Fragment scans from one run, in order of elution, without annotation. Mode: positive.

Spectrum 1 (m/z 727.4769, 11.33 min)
- 226.954 (0.902)
- 252.874 (1.000)
- 342.115 (0.480)
- 387.983 (0.480)
- 427.764 (0.559)
- 461.329 (0.500)
- 522.627 (0.471)
- 547.313 (0.500)
- 572.441 (0.471)
- 685.441 (0.785)
- 686.442 (0.510)
- 697.536 (0.578)
- 725.499 (0.872)
- 725.664 (0.765)

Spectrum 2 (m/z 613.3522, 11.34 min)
- 169.116 (0.383)
- 243.943 (0.559)
- 257.091 (0.475)
- 333.209 (0.400)
- 380.407 (0.433)
- 437.126 (0.392)
- 474.937 (0.433)
- 492.198 (0.392)
- 498.910 (0.467)
- 540.305 (0.483)
- 610.350 (0.433)
- 610.423 (0.983)
- 611.340 (0.759)
- 611.409 (1.000)

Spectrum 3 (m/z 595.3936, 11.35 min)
- 217.099 (0.522)
- 226.949 (0.604)
- 252.879 (0.296)
- 315.196 (0.296)
- 341.205 (0.327)
- 362.924 (0.352)
- 453.218 (0.296)
- 525.195 (0.302)
- 525.283 (1.000)
- 526.292 (0.736)
- 531.146 (0.289)
- 592.408 (0.296)
- 592.628 (0.528)
- 593.403 (0.428)

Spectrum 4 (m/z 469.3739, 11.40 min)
- 154.121 (0.145)
- 170.997 (0.145)
- 197.116 (0.168)
- 197.975 (0.255)
- 226.950 (0.216)
- 236.978 (0.164)
- 265.961 (1.000)
- 266.963 (0.206)
- 288.213 (0.174)
- 339.165 (0.187)
- 466.535 (0.332)
- 467.264 (0.313)
- 467.375 (0.303)
- 467.537 (0.645)

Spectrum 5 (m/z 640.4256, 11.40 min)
- 226.948 (1.000)
- 254.278 (0.432)
- 256.173 (0.486)
- 256.230 (0.460)
- 314.334 (0.505)
- 347.202 (0.441)
- 351.294 (0.432)
- 371.158 (0.712)
- 515.918 (0.613)
- 569.305 (0.874)
- 625.407 (0.432)
- 637.369 (0.451)
- 638.488 (0.460)
- 638.551 (0.514)

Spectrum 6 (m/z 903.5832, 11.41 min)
- 226.949 (1.000)
- 362.927 (0.255)
- 430.920 (0.152)
- 455.316 (0.129)
- 456.311 (0.163)
- 469.120 (0.123)
- 495.570 (0.213)
- 613.661 (0.148)
- 625.277 (0.138)
- 634.872 (0.190)
- 702.875 (0.196)
- 770.856 (0.203)
- 884.535 (0.125)
- 901.547 (0.553)

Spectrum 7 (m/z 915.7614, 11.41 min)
- 129.998 (0.090)
- 226.952 (0.141)
- 265.950 (0.090)
- 401.926 (0.142)
- 430.910 (0.086)
- 430.939 (0.095)
- 436.269 (0.086)
- 469.365 (1.000)
- 470.368 (0.305)
- 472.376 (0.092)
- 494.568 (0.634)
- 495.568 (0.190)
- 496.560 (0.122)
- 498.917 (0.105)

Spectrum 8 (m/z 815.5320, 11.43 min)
- 199.127 (0.213)
- 200.960 (0.242)
- 226.951 (1.000)
- 294.946 (0.242)
- 410.255 (0.261)
- 413.786 (0.275)
- 417.271 (0.237)
- 494.558 (0.232)
- 531.427 (0.217)
- 649.436 (0.237)
- 691.447 (0.222)
- 766.855 (0.251)
- 778.923 (0.222)
- 813.450 (0.261)

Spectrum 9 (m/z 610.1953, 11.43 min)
- 121.062 (0.215)
- 147.068 (0.266)
- 221.083 (0.237)
- 239.097 (0.186)
- 240.271 (0.205)
- 266.999 (0.468)
- 285.007 (0.260)
- 336.935 (0.202)
- 355.071 (1.000)
- 356.069 (0.196)
- 400.983 (0.208)
- 404.916 (0.208)
- 454.513 (0.196)
- 608.664 (0.612)

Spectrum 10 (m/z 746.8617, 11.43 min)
- 62.969 (0.030)
- 175.140 (0.030)
- 226.948 (0.056)
- 227.107 (0.027)
- 474.935 (0.034)
- 556.224 (0.028)
- 577.667 (0.029)
- 608.904 (0.026)
- 653.329 (0.049)
- 677.943 (0.033)
- 709.380 (1.000)
- 710.387 (0.364)
- 711.382 (0.151)
- 711.443 (0.039)

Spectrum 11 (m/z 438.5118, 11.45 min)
- 186.089 (0.894)
- 186.236 (0.666)
- 214.251 (0.743)
- 242.288 (0.651)
- 275.115 (0.621)
- 282.328 (0.697)
- 300.959 (0.743)
- 340.248 (0.606)
- 372.964 (0.666)
- 397.346 (0.651)
- 399.372 (0.788)
- 419.226 (0.818)
- 436.241 (1.000)
- 436.340 (0.636)

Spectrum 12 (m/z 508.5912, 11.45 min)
- 128.043 (0.519)
- 203.003 (0.539)
- 256.269 (1.000)
- 257.266 (0.569)
- 282.181 (0.441)
- 284.294 (0.970)
- 287.144 (0.470)
- 298.340 (0.470)
- 301.978 (0.441)
- 354.150 (0.569)
- 437.230 (0.676)
- 469.343 (0.833)
- 470.330 (0.510)
- 471.336 (0.490)

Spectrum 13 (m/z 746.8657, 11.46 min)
- 158.961 (0.059)
- 200.955 (0.043)
- 215.184 (0.045)
- 226.950 (0.154)
- 248.852 (0.042)
- 336.930 (0.048)
- 362.939 (0.055)
- 430.919 (0.051)
- 693.352 (0.110)
- 709.383 (1.000)
- 709.466 (0.045)
- 710.389 (0.405)
- 711.377 (0.249)
- 744.837 (0.050)

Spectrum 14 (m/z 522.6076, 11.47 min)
- 226.954 (0.289)
- 265.166 (0.172)
- 270.314 (0.508)
- 320.862 (0.175)
- 388.857 (0.178)
- 455.308 (0.425)
- 456.327 (0.230)
- 456.844 (0.172)
- 464.519 (0.178)
- 503.302 (0.228)
- 519.331 (0.167)
- 519.391 (0.239)
- 520.404 (0.270)
- 520.577 (1.000)

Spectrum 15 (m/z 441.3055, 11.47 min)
- 118.969 (0.081)
- 173.078 (0.072)
- 183.098 (0.073)
- 275.107 (0.072)
- 323.801 (0.093)
- 352.357 (0.072)
- 398.393 (0.072)
- 405.243 (0.081)
- 419.106 (0.095)
- 438.237 (0.238)
- 438.500 (0.925)
- 439.233 (0.113)
- 439.267 (0.077)
- 439.504 (1.000)

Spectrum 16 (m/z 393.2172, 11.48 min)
- 120.988 (0.301)
- 149.022 (0.246)
- 158.962 (1.000)
- 226.952 (0.448)
- 265.968 (0.227)
- 281.181 (0.270)
- 325.128 (0.276)
- 352.294 (0.294)
- 358.285 (0.233)
- 362.183 (0.276)
- 364.140 (0.337)
- 390.354 (0.246)
- 391.207 (0.485)
- 391.318 (0.276)

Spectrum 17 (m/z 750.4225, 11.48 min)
- 226.951 (0.066)
- 447.902 (0.063)
- 683.448 (0.066)
- 684.443 (0.059)
- 693.345 (0.053)
- 695.344 (0.066)
- 696.358 (0.072)
- 709.382 (1.000)
- 710.382 (0.784)
- 711.379 (0.614)
- 712.383 (0.222)
- 746.848 (0.146)
- 747.850 (0.176)
- 748.848 (0.090)

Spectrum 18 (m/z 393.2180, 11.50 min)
- 153.188 (0.688)
- 165.155 (0.623)
- 175.957 (0.688)
- 181.132 (0.787)
- 190.038 (0.574)
- 226.949 (0.688)
- 259.085 (0.541)
- 266.149 (0.819)
- 270.282 (0.754)
- 284.270 (0.607)
- 284.300 (0.770)
- 315.156 (0.672)
- 391.104 (0.574)
- 391.189 (1.000)

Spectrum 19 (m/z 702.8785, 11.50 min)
- 141.055 (0.129)
- 158.961 (0.252)
- 226.950 (1.000)
- 240.109 (0.117)
- 263.160 (0.115)
- 303.136 (0.115)
- 345.160 (0.139)
- 362.924 (0.302)
- 430.912 (0.764)
- 498.898 (0.391)
- 566.880 (0.171)
- 698.959 (0.113)
- 699.737 (0.119)
- 700.480 (0.117)

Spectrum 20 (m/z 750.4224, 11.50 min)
- 226.948 (0.075)
- 354.898 (0.065)
- 430.901 (0.092)
- 653.314 (0.068)
- 709.377 (1.000)
- 709.451 (0.130)
- 710.381 (0.465)
- 711.378 (0.572)
- 712.379 (0.209)
- 713.379 (0.077)
- 714.408 (0.077)
- 746.838 (0.149)
- 747.843 (0.322)
- 748.848 (0.119)

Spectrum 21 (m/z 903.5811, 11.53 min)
- 226.951 (1.000)
- 265.961 (0.199)
- 294.934 (0.178)
- 351.174 (0.123)
- 362.925 (0.203)
- 469.288 (0.121)
- 498.897 (0.227)
- 566.886 (0.178)
- 634.875 (0.434)
- 702.854 (0.199)
- 770.844 (0.335)
- 825.530 (0.125)
- 901.382 (0.133)
- 901.548 (0.142)

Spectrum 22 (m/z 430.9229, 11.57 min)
- 158.962 (0.138)
- 226.949 (1.000)
- 227.952 (0.032)
- 252.871 (0.030)
- 265.959 (0.037)
- 277.187 (0.027)
- 293.170 (0.054)
- 294.936 (0.047)
- 397.752 (0.028)
- 415.265 (0.034)
- 428.222 (0.056)
- 429.166 (0.067)
- 429.234 (0.044)
- 429.311 (0.117)

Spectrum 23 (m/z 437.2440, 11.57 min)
- 130.005 (0.617)
- 135.001 (0.685)
- 158.151 (0.603)
- 184.883 (1.000)
- 221.968 (0.671)
- 231.019 (0.712)
- 267.156 (0.685)
- 301.759 (0.630)
- 320.863 (0.945)
- 321.855 (0.630)
- 336.650 (0.753)
- 369.097 (0.753)
- 377.233 (0.712)
- 435.222 (0.630)

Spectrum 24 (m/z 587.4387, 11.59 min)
- 122.096 (0.357)
- 226.950 (0.495)
- 265.962 (0.320)
- 271.098 (0.278)
- 341.210 (0.347)
- 345.232 (0.310)
- 346.243 (0.463)
- 359.218 (1.000)
- 360.226 (0.463)
- 522.399 (0.292)
- 573.400 (0.407)
- 584.469 (0.301)
- 585.308 (0.361)
- 585.857 (0.278)

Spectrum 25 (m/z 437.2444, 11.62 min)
- 149.021 (0.369)
- 226.952 (0.406)
- 236.990 (0.383)
- 301.177 (0.361)
- 302.214 (0.353)
- 320.865 (0.602)
- 362.446 (0.376)
- 369.188 (0.353)
- 390.843 (0.346)
- 434.228 (0.346)
- 434.381 (0.369)
- 434.834 (0.346)
- 435.230 (1.000)
- 435.358 (0.632)

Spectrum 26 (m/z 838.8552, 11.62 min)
- 90.979 (0.147)
- 158.964 (0.167)
- 226.950 (1.000)
- 286.147 (0.117)
- 362.924 (0.379)
- 430.913 (0.397)
- 431.917 (0.131)
- 498.905 (0.201)
- 537.913 (0.169)
- 566.880 (0.352)
- 634.877 (0.140)
- 702.868 (0.167)
- 771.497 (0.309)
- 809.006 (0.126)

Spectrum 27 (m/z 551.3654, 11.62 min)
- 199.086 (0.105)
- 213.110 (0.105)
- 226.950 (0.154)
- 243.115 (0.101)
- 299.318 (0.099)
- 455.221 (0.095)
- 465.259 (0.105)
- 481.265 (0.168)
- 482.262 (0.194)
- 507.564 (0.095)
- 548.302 (0.103)
- 548.594 (0.152)
- 549.590 (0.172)
- 551.358 (1.000)

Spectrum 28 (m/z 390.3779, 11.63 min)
- 158.967 (0.468)
- 187.856 (0.585)
- 189.091 (0.598)
- 252.875 (0.897)
- 265.145 (0.520)
- 273.131 (0.572)
- 309.184 (0.507)
- 356.135 (0.844)
- 371.224 (1.000)
- 372.234 (0.533)
- 382.418 (0.636)
- 387.191 (0.390)
- 388.196 (0.507)
- 388.259 (0.585)

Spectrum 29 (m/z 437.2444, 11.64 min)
- 167.036 (0.723)
- 243.251 (0.429)
- 270.981 (0.491)
- 273.049 (0.438)
- 300.970 (0.473)
- 315.157 (1.000)
- 320.862 (0.964)
- 325.376 (0.482)
- 384.447 (0.464)
- 406.214 (0.447)
- 418.264 (0.491)
- 435.174 (0.732)
- 435.296 (0.866)
- 435.352 (0.581)

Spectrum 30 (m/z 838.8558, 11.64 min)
- 186.103 (0.122)
- 226.951 (1.000)
- 265.954 (0.114)
- 294.944 (0.199)
- 362.933 (0.375)
- 430.917 (0.263)
- 508.667 (0.114)
- 566.699 (0.112)
- 566.887 (0.189)
- 634.871 (0.153)
- 699.841 (0.112)
- 702.863 (0.249)
- 771.483 (0.175)
- 838.858 (0.149)

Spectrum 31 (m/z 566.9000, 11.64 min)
- 158.963 (0.227)
- 226.951 (1.000)
- 265.961 (0.189)
- 282.309 (0.145)
- 284.293 (0.125)
- 294.935 (0.291)
- 362.926 (0.512)
- 364.928 (0.153)
- 430.915 (0.570)
- 520.582 (0.181)
- 521.584 (0.171)
- 522.552 (0.187)
- 565.337 (0.183)
- 565.372 (0.130)

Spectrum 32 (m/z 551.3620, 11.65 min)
- 137.107 (0.415)
- 226.945 (0.533)
- 254.278 (0.474)
- 419.034 (0.363)
- 464.516 (0.578)
- 465.250 (0.696)
- 475.393 (0.407)
- 481.267 (1.000)
- 482.261 (0.659)
- 503.245 (0.422)
- 548.571 (0.755)
- 549.197 (0.363)
- 549.393 (0.422)
- 549.614 (0.563)

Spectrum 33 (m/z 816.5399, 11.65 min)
- 158.957 (0.497)
- 207.132 (0.479)
- 226.957 (1.000)
- 243.950 (0.356)
- 256.958 (0.331)
- 265.960 (0.301)
- 268.960 (0.368)
- 362.931 (0.454)
- 420.886 (0.301)
- 482.327 (0.337)
- 535.325 (0.362)
- 597.875 (0.387)
- 626.429 (0.307)
- 814.471 (0.294)

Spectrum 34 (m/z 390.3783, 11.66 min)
- 136.112 (0.622)
- 158.962 (0.610)
- 161.112 (0.512)
- 169.095 (0.524)
- 184.883 (0.732)
- 198.956 (0.573)
- 277.241 (0.561)
- 318.115 (0.500)
- 320.861 (1.000)
- 331.171 (0.512)
- 347.140 (0.500)
- 347.314 (0.500)
- 372.218 (0.561)
- 388.096 (0.500)

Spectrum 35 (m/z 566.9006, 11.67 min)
- 158.963 (0.979)
- 226.951 (1.000)
- 282.313 (0.148)
- 284.294 (0.194)
- 294.937 (0.278)
- 362.926 (0.706)
- 430.912 (0.330)
- 520.593 (0.165)
- 522.562 (0.172)
- 563.347 (0.160)
- 563.416 (0.153)
- 563.914 (0.151)
- 564.620 (0.158)
- 565.370 (0.230)

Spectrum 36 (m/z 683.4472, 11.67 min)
- 179.107 (0.385)
- 249.143 (0.370)
- 265.173 (0.400)
- 341.007 (0.370)
- 362.930 (0.533)
- 430.912 (0.533)
- 432.385 (0.437)
- 434.317 (0.407)
- 447.291 (0.400)
- 455.265 (0.400)
- 518.353 (0.415)
- 613.338 (1.000)
- 680.457 (0.622)
- 681.445 (0.592)

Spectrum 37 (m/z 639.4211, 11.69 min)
- 122.122 (0.746)
- 147.120 (0.866)
- 221.135 (1.000)
- 226.950 (0.821)
- 273.228 (0.791)
- 301.241 (0.746)
- 311.292 (0.806)
- 371.174 (0.746)
- 430.912 (0.896)
- 469.930 (0.836)
- 566.910 (0.925)
- 570.310 (0.776)
- 571.310 (0.806)
- 637.202 (0.791)

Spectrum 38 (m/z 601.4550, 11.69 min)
- 98.958 (0.370)
- 122.095 (0.565)
- 158.964 (0.804)
- 226.951 (1.000)
- 227.951 (0.515)
- 228.955 (0.442)
- 291.204 (0.406)
- 362.925 (0.362)
- 373.228 (0.558)
- 437.225 (0.355)
- 469.917 (0.355)
- 573.455 (0.464)
- 598.404 (0.391)
- 599.333 (0.471)

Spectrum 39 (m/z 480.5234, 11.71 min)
- 209.036 (0.245)
- 228.230 (1.000)
- 229.232 (0.206)
- 243.940 (0.313)
- 256.262 (0.714)
- 284.292 (0.421)
- 312.320 (0.272)
- 438.456 (0.343)
- 441.295 (0.842)
- 442.304 (0.251)
- 477.392 (0.337)
- 478.311 (0.215)
- 478.485 (0.203)
- 478.518 (0.304)

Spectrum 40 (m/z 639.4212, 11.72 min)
- 121.064 (0.317)
- 158.961 (0.466)
- 160.975 (0.426)
- 184.888 (0.372)
- 198.187 (0.351)
- 199.094 (0.351)
- 212.131 (0.317)
- 221.132 (0.365)
- 301.182 (0.344)
- 397.245 (0.324)
- 432.912 (0.372)
- 569.312 (1.000)
- 570.313 (0.412)
- 637.423 (0.453)

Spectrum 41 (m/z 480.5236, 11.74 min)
- 228.233 (0.380)
- 242.252 (0.129)
- 242.287 (0.132)
- 248.217 (0.122)
- 256.261 (1.000)
- 257.261 (0.189)
- 284.289 (0.184)
- 285.292 (0.136)
- 312.326 (0.218)
- 313.019 (0.153)
- 331.134 (0.129)
- 389.190 (0.134)
- 441.294 (0.191)
- 442.298 (0.170)

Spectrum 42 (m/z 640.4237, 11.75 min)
- 153.055 (0.765)
- 165.174 (0.720)
- 203.132 (0.853)
- 259.129 (0.794)
- 276.171 (0.750)
- 281.094 (0.706)
- 283.331 (0.941)
- 310.310 (0.706)
- 343.145 (0.706)
- 392.208 (0.765)
- 436.926 (0.823)
- 569.310 (0.809)
- 570.023 (0.706)
- 570.311 (1.000)

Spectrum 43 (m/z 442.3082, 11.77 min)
- 165.092 (0.283)
- 174.080 (0.222)
- 191.107 (0.252)
- 216.092 (0.247)
- 235.110 (0.227)
- 243.130 (0.201)
- 275.104 (0.196)
- 287.140 (0.201)
- 310.339 (0.211)
- 439.245 (0.319)
- 439.286 (0.201)
- 439.499 (0.587)
- 439.781 (0.237)
- 442.304 (1.000)

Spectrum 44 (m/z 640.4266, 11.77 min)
- 122.091 (0.407)
- 206.138 (0.627)
- 226.951 (0.890)
- 245.104 (0.407)
- 247.131 (0.407)
- 277.178 (0.407)
- 333.158 (0.415)
- 481.413 (0.483)
- 504.750 (0.432)
- 569.309 (1.000)
- 570.324 (0.635)
- 636.953 (0.551)
- 637.394 (0.669)
- 638.511 (0.695)

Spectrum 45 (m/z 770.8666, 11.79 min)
- 158.961 (0.361)
- 161.114 (0.089)
- 226.949 (1.000)
- 227.949 (0.121)
- 228.961 (0.099)
- 362.926 (0.331)
- 430.911 (0.379)
- 431.904 (0.116)
- 469.923 (0.132)
- 481.510 (0.143)
- 498.901 (0.494)
- 566.891 (0.180)
- 634.873 (0.277)
- 702.871 (0.098)

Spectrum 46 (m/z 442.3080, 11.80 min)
- 217.091 (0.588)
- 226.950 (0.562)
- 246.230 (0.750)
- 275.107 (0.675)
- 276.115 (0.700)
- 286.304 (0.600)
- 315.157 (0.912)
- 317.089 (0.588)
- 375.226 (0.588)
- 402.323 (0.600)
- 406.205 (0.737)
- 427.359 (1.000)
- 439.231 (0.762)
- 439.264 (0.837)

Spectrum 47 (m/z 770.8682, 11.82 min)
- 158.962 (0.469)
- 226.949 (1.000)
- 362.923 (0.515)
- 430.912 (0.396)
- 431.919 (0.140)
- 432.961 (0.133)
- 469.924 (0.135)
- 498.898 (0.382)
- 566.887 (0.476)
- 569.799 (0.147)
- 570.369 (0.186)
- 634.876 (0.478)
- 679.111 (0.140)
- 692.820 (0.135)

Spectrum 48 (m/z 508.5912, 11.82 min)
- 235.142 (0.578)
- 242.279 (0.745)
- 243.123 (0.490)
- 244.127 (0.578)
- 256.266 (0.784)
- 257.304 (0.813)
- 265.963 (0.490)
- 270.310 (1.000)
- 384.160 (0.608)
- 421.221 (0.519)
- 434.739 (0.529)
- 438.238 (0.559)
- 440.268 (0.500)
- 469.326 (0.618)

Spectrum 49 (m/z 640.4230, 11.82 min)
- 181.115 (0.315)
- 226.953 (1.000)
- 243.070 (0.339)
- 265.957 (0.809)
- 305.007 (0.315)
- 317.212 (0.296)
- 321.259 (0.438)
- 443.296 (0.302)
- 492.545 (0.321)
- 570.321 (0.339)
- 637.679 (0.327)
- 638.086 (0.315)
- 638.400 (0.383)
- 638.513 (0.383)

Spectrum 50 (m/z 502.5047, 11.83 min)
- 175.013 (0.273)
- 187.089 (0.254)
- 226.949 (0.707)
- 240.844 (0.307)
- 261.130 (0.273)
- 289.691 (0.273)
- 294.938 (0.268)
- 320.859 (0.254)
- 406.220 (0.259)
- 437.234 (0.883)
- 459.219 (0.307)
- 499.651 (0.268)
- 500.221 (0.283)
- 500.514 (1.000)

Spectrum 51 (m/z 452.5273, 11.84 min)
- 64.898 (1.000)
- 150.029 (0.870)
- 158.963 (0.926)
- 181.955 (0.778)
- 228.265 (0.907)
- 256.303 (0.852)
- 337.864 (0.778)
- 347.342 (0.778)
- 348.296 (0.852)
- 373.162 (0.852)
- 405.378 (0.815)
- 409.230 (0.796)
- 450.186 (0.796)
- 450.276 (0.833)

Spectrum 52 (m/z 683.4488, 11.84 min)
- 158.961 (0.983)
- 186.083 (0.410)
- 221.080 (0.675)
- 226.950 (0.658)
- 235.130 (0.410)
- 320.860 (0.410)
- 335.348 (0.419)
- 379.917 (0.453)
- 423.288 (0.410)
- 516.297 (0.427)
- 603.306 (0.410)
- 613.341 (1.000)
- 613.433 (0.504)
- 681.436 (0.444)

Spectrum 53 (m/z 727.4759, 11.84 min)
- 101.060 (0.237)
- 158.965 (0.309)
- 201.109 (0.246)
- 226.951 (1.000)
- 252.867 (0.295)
- 310.005 (0.251)
- 425.342 (0.232)
- 518.337 (0.266)
- 528.387 (0.227)
- 592.802 (0.300)
- 665.435 (0.251)
- 679.465 (0.237)
- 685.440 (0.430)
- 686.435 (0.527)

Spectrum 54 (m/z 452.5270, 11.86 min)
- 101.056 (0.580)
- 213.176 (0.580)
- 276.959 (0.741)
- 329.181 (0.679)
- 384.198 (0.679)
- 386.145 (0.679)
- 408.328 (1.000)
- 409.333 (0.926)
- 413.186 (0.716)
- 426.323 (0.593)
- 449.288 (0.716)
- 449.335 (0.642)
- 449.462 (0.605)
- 450.361 (0.605)

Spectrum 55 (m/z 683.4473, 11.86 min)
- 158.963 (1.000)
- 200.949 (0.369)
- 212.186 (0.459)
- 226.952 (0.489)
- 240.270 (0.391)
- 266.968 (0.369)
- 267.834 (0.436)
- 311.310 (0.399)
- 362.919 (0.865)
- 431.079 (0.391)
- 613.340 (0.414)
- 681.377 (0.474)
- 681.413 (0.609)
- 681.460 (0.459)

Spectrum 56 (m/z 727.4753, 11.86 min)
- 184.888 (0.231)
- 208.135 (0.241)
- 226.950 (0.576)
- 236.246 (0.246)
- 271.202 (0.246)
- 320.859 (0.286)
- 321.866 (0.266)
- 442.372 (0.320)
- 503.480 (0.246)
- 533.372 (0.251)
- 685.431 (1.000)
- 686.437 (0.310)
- 688.564 (0.236)
- 725.396 (0.256)

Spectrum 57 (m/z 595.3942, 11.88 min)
- 226.950 (1.000)
- 228.951 (0.345)
- 270.281 (0.381)
- 282.309 (0.345)
- 294.937 (0.345)
- 294.961 (0.374)
- 362.925 (0.489)
- 492.548 (0.446)
- 511.218 (0.374)
- 511.445 (0.353)
- 525.283 (0.705)
- 592.397 (0.353)
- 593.454 (0.482)
- 593.607 (0.446)

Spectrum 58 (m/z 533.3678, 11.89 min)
- 158.961 (0.654)
- 226.951 (0.815)
- 269.313 (0.374)
- 284.293 (0.291)
- 317.282 (0.425)
- 363.165 (0.497)
- 393.340 (0.291)
- 455.310 (0.302)
- 462.434 (0.324)
- 518.563 (0.313)
- 529.816 (0.480)
- 530.328 (0.374)
- 531.352 (1.000)
- 533.361 (0.397)

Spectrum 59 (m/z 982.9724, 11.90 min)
- 158.964 (0.103)
- 226.949 (0.220)
- 251.137 (0.063)
- 265.955 (0.144)
- 266.960 (0.058)
- 362.925 (0.099)
- 494.563 (1.000)
- 494.736 (0.056)
- 495.564 (0.419)
- 496.568 (0.092)
- 498.897 (0.070)
- 818.199 (0.054)
- 894.448 (0.054)
- 979.943 (0.058)

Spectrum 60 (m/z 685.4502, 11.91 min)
- 183.100 (0.050)
- 226.950 (0.116)
- 244.163 (0.047)
- 265.961 (0.082)
- 360.222 (0.045)
- 362.238 (0.053)
- 404.920 (0.045)
- 430.905 (0.048)
- 447.899 (0.053)
- 541.362 (0.047)
- 613.357 (0.058)
- 664.459 (0.077)
- 677.767 (0.053)
- 683.431 (1.000)

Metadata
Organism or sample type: Cyanobacteria
MS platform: maXis
Preparation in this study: Cyanobacterial extracts fractionated in 96-well plates, analyzed by LC-ESI-qToF MS/MS on a maXis instrument.
Sample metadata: method: LC-ESI-qToF MS/MS, maXis
Title: Cyanobacteria
